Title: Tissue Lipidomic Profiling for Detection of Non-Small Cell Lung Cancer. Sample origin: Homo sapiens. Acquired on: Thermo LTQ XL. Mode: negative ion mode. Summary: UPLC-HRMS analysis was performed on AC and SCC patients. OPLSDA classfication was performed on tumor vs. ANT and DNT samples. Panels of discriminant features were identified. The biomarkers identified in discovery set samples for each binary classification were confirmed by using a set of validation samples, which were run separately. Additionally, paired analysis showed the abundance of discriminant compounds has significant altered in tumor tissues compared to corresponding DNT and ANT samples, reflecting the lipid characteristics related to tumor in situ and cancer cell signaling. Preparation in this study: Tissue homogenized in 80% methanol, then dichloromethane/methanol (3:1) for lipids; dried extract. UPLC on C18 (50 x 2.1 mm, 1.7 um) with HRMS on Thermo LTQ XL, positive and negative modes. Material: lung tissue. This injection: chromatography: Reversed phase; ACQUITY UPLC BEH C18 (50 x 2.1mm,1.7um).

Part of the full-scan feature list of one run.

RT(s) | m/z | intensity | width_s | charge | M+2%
89 | 607.473 | 2.5e5 | 6 | - | -
89 | 537.319 | 2.4e5 | 17 | - | -
89 | 165.039 | 2.0e5 | 14 | - | -
89 | 420.319 | 2.0e5 | 17 | - | -
89 | 384.257 | 1.9e5 | 18 | - | -
89 | 492.309 | 1.8e5 | 14 | - | -
89 | 560.334 | 1.6e5 | 17 | - | -
89 | 122.023 | 1.6e5 | 12 | - | -
89 | 266.151 | 1.6e5 | 15 | - | -
89 | 393.300 | 1.4e5 | 9 | - | -
89 | 269.212 | 1.4e5 | 15 | - | -
89 | 493.389 | 1.3e5 | 19 | - | -
89 | 505.331 | 1.3e5 | 20 | - | -
90 | 465.358 | 5.1e5 | 19 | - | -
90 | 120.078 | 4.8e5 | 4 | - | -
90 | 323.258 | 4.7e5 | 15 | - | -
90 | 136.998 | 3.8e5 | 32 | - | -
90 | 437.267 | 3.4e5 | 14 | 1 | -
90 | 136.014 | 3.1e5 | 77 | - | -
90 | 481.111 | 3.0e5 | 12 | - | -
90 | 116.927 | 2.7e5 | 20 | - | -
90 | 490.165 | 2.6e5 | 6 | - | -
90 | 511.398 | 2.6e5 | 14 | 1 | -
90 | 417.240 | 2.5e5 | 13 | - | -
90 | 105.018 | 2.5e5 | 19 | - | -
90 | 367.263 | 2.5e5 | 19 | - | -
90 | 423.289 | 2.4e5 | 14 | - | -
90 | 181.070 | 2.4e5 | 19 | - | -
90 | 310.238 | 2.3e5 | 21 | - | -
90 | 423.102 | 2.1e5 | 8 | - | -
90 | 447.296 | 2.1e5 | 7 | - | -
90 | 425.080 | 1.9e5 | 72 | - | -
90 | 417.301 | 1.8e5 | 12 | - | -
90 | 352.285 | 1.8e5 | 12 | - | -
90 | 151.013 | 1.7e5 | 12 | - | -
90 | 148.014 | 1.7e5 | 15 | - | -
90 | 678.398 | 1.7e5 | 6 | - | -
90 | 612.350 | 1.7e5 | 8 | - | -
90 | 100.932 | 1.7e5 | 13 | - | -
90 | 475.112 | 1.5e5 | 12 | - | -
